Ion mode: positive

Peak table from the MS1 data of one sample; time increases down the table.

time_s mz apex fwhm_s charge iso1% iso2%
409 489.3005 4.3e4 7 - - -
409 409.3125 3.4e4 10 - - -
409 414.3597 3.3e4 15 - - -
409 402.3593 3.1e4 7 - - -
409 510.3854 2.9e4 12 - - -
409 567.3576 2.9e4 7 - - -
409 396.3279 2.9e4 13 - - -
409 560.3141 2.8e4 7 - - -
409 527.3882 2.7e4 13 - - -
409 382.3349 2.4e4 8 - - -
411 583.3274 1.6e5 8 1 32 -
411 362.3270 8.3e4 7 - - -
411 522.5297 6.9e4 7 - - -
411 421.2739 6.7e4 8 - - -
411 411.3624 6.2e4 15 - - -
411 453.1860 4.5e4 7 - - -
411 564.2648 4.4e4 8 - - -
411 392.3222 3.4e4 12 - - -
411 639.2856 3.0e4 7 - - -
411 443.3541 2.6e4 20 - - -
411 683.5602 2.4e4 7 - - -
411 623.3163 2.4e4 8 - - -
411 469.4101 2.3e4 7 - - -
411 470.3890 2.3e4 8 - - -
412 409.3478 1.1e5 10 1 44 -
412 346.3350 8.3e4 15 1 25 -
412 486.3492 7.3e4 8 - - -
412 385.2759 7.0e4 8 - - -
412 525.3025 5.0e4 5 - - -
412 393.3033 4.1e4 7 - - -
412 468.3393 3.4e4 7 - - -
412 483.3118 2.8e4 10 - - -
412 342.3393 2.5e4 12 - - -
414 427.3597 1.3e5 10 1 35 -
414 462.3007 9.2e4 10 1 28 -
414 311.2386 6.6e4 8 1 23 -
414 375.3285 4.2e4 8 - - -
414 363.3289 3.9e4 12 - - -
414 165.0916 3.5e4 12 - - -
414 293.2273 3.1e4 8 - - -
416 422.3443 1.1e5 9 - - -
416 491.2949 7.8e4 9 1 35 -
416 244.1304 7.6e4 14 1 13 -
416 1218.7562 6.7e4 10 2 142 -
416 379.2865 4.8e4 10 - - -
416 441.3727 3.9e4 12 1 38 -
416 812.8416 3.3e4 9 3 129 -
416 352.3332 3.2e4 12 - - -
416 435.2322 2.9e4 7 - - -
416 315.1679 2.6e4 14 - - -
417 337.3907 1.7e5 5 - - -
417 337.3265 1.6e5 7 - - -
417 419.3183 1.6e5 7 1 40 11
417 557.4596 9.6e4 12 1 42 -
417 436.3451 5.7e4 10 - - -
417 575.4703 5.5e4 31 1 41 -
417 353.3537 4.5e4 9 - - -
417 539.4490 3.7e4 10 1 48 -
417 429.3225 3.2e4 7 - - -
417 430.3339 3.0e4 12 1 39 -
417 319.2647 2.5e4 9 - - -
417 360.3646 2.3e4 7 - - -
419 482.3624 1.9e5 9 1 30 8
419 441.3003 1.8e5 9 1 29 -
419 319.1961 1.0e5 10 1 20 -
419 754.3418 9.2e4 7 1 51 -
419 437.2777 8.2e4 9 - - -
419 393.2354 6.8e4 10 1 24 -
419 675.4911 6.5e4 10 1 46 24
419 361.2939 5.7e4 9 - - -
419 739.5345 5.4e4 7 1 49 -
419 507.3780 5.3e4 7 - - -
419 606.4083 5.1e4 7 1 46 -
419 597.4527 4.9e4 10 1 46 -
419 548.3742 4.6e4 10 1 38 -
419 372.3147 4.1e4 12 1 29 -
419 445.3700 3.9e4 15 - - -
419 175.1488 3.5e4 10 - - -
419 309.2443 3.2e4 9 - - -
419 161.1329 3.1e4 9 - - -
419 149.1328 2.9e4 10 - - -
419 439.2738 2.8e4 9 - - -
419 521.3272 2.7e4 9 - - -
419 163.1486 2.6e4 10 - - -
419 121.1016 2.4e4 9 - - -
419 189.1645 2.4e4 12 - - -
419 613.4223 2.3e4 14 1 45 -
421 314.2788 1.9e5 9 1 20 -
421 510.3585 1.6e5 9 1 30 -
421 281.2490 1.4e5 9 - - -
421 538.3898 1.0e5 9 1 33 12
421 503.3165 8.8e4 9 - - -
421 286.3120 8.2e4 9 - - -
421 367.3247 6.2e4 7 1 27 -
421 348.3281 5.2e4 9 - - -
421 396.3494 4.4e4 12 - - -
421 1173.1630 3.0e4 9 2 142 -
421 335.2582 3.0e4 7 - - -
421 109.1015 2.6e4 10 - - -
421 368.3533 2.5e4 12 - - -
421 81.0697 2.3e4 10 - - -
423 265.2535 1.8e5 9 1 20 -
423 247.2428 9.6e4 9 - - -
423 345.3019 6.9e4 7 1 29 -
423 413.2599 6.7e4 9 - - -
423 221.2275 5.6e4 7 - - -
423 626.3700 5.4e4 12 - - -
423 443.2704 4.4e4 9 - - -
423 95.0856 2.8e4 10 - - -
423 296.2962 2.6e4 14 - - -
423 1173.7249 2.6e4 14 - - -
423 1225.7643 2.3e4 14 2 130 -
424 506.3634 1.6e5 10 - - -
424 455.3371 1.3e5 7 1 30 -
424 316.3228 1.2e5 14 1 21 -
424 564.3975 8.7e4 10 1 42 18
424 377.2684 7.7e4 10 1 25 -
424 405.3025 5.0e4 10 1 32 -
424 362.3403 2.8e4 7 - - -
424 427.2979 2.7e4 9 - - -
424 569.4071 2.6e4 15 1 44 -
424 559.3773 2.5e4 15 - - -
426 300.3391 1.8e5 7 - - -
426 508.3788 1.3e5 10 1 32 -
426 479.2021 6.1e4 10 - - -
426 398.2603 4.7e4 7 - - -
426 468.3115 4.7e4 14 - - -
426 321.2116 4.6e4 12 - - -
426 413.3699 3.4e4 9 - - -
426 701.4385 3.4e4 9 1 51 -
426 450.3004 2.9e4 12 - - -
426 322.2736 2.5e4 7 - - -
428 577.4858 7.0e4 12 1 40 -
428 948.6913 6.6e4 9 1 58 -
428 270.2806 4.3e4 12 - - -
428 374.3409 3.5e4 12 - - -
428 536.3778 3.2e4 15 1 50 -
429 351.2913 1.3e5 9 1 24 -
429 382.3124 8.7e4 9 - - -
429 425.3800 4.9e4 9 1 43 -
429 407.3670 4.0e4 10 1 34 -
429 393.3501 3.7e4 9 1 35 -
429 599.4681 2.3e4 34 - - -
431 561.3817 9.8e4 10 1 38 13
431 409.3485 8.1e4 10 - - -
431 866.4059 6.2e4 9 1 60 -
431 447.3501 5.0e4 10 - - -
431 825.3792 4.6e4 9 - - -
433 523.3430 3.5e4 9 - - -
433 381.3034 3.1e4 14 - - -
433 352.3315 2.5e4 29 - - -
435 454.3917 1.2e5 9 1 31 -
435 483.4076 6.6e4 12 1 33 -
435 344.3179 6.0e4 9 1 23 -
435 812.3480 3.6e4 5 - - -
435 544.3818 3.0e4 14 1 55 -
435 489.3236 3.0e4 7 - - -
435 589.4185 2.5e4 17 - - -
435 427.2773 2.3e4 9 - - -
436 496.3812 5.7e4 21 1 42 -
436 521.3039 5.2e4 7 - - -
436 429.2549 4.1e4 9 - - -
436 364.3232 3.1e4 10 - - -
436 509.3442 2.4e4 7 - - -
438 504.2774 9.4e4 7 1 36 -
438 562.3305 7.7e4 9 1 36 -
438 531.3747 2.3e4 12 - - -
440 546.3562 1.7e5 7 1 33 -
440 524.4682 9.7e4 7 - - -
440 104.1072 7.9e4 10 - - -
440 177.0553 6.4e4 9 - - -
440 588.3466 6.3e4 9 - - -
440 547.3198 5.8e4 9 - - -
440 530.2932 4.3e4 7 - - -
440 516.3860 4.0e4 10 1 43 -
440 533.3864 4.0e4 12 1 45 -
440 573.3604 3.7e4 10 - - -
440 297.2577 2.7e4 7 - - -
440 1047.7431 2.4e4 7 - - -
440 530.3817 2.4e4 9 - - -
441 347.3175 5.5e4 7 - - -
441 327.2914 4.9e4 7 - - -
441 452.3192 4.8e4 10 1 32 -
441 315.2897 3.5e4 10 - - -
441 367.3311 2.5e4 22 - - -
441 369.3001 2.4e4 9 - - -
443 341.3047 1.8e5 10 1 19 -
443 651.3678 1.6e5 9 1 43 11
443 247.2434 8.0e4 9 1 21 -
443 328.3227 7.9e4 10 1 25 -
443 537.2520 6.4e4 7 1 37 -
443 283.2648 5.0e4 9 - - -
443 421.3348 4.9e4 10 - - -
443 504.3080 3.6e4 9 - - -
443 593.3140 3.3e4 9 - - -
443 846.5694 3.0e4 40 - - -
443 553.4854 2.5e4 10 - - -
445 314.3071 1.8e5 15 1 31 -
445 552.4048 1.5e5 9 1 31 11
445 554.3483 9.2e4 9 1 39 -
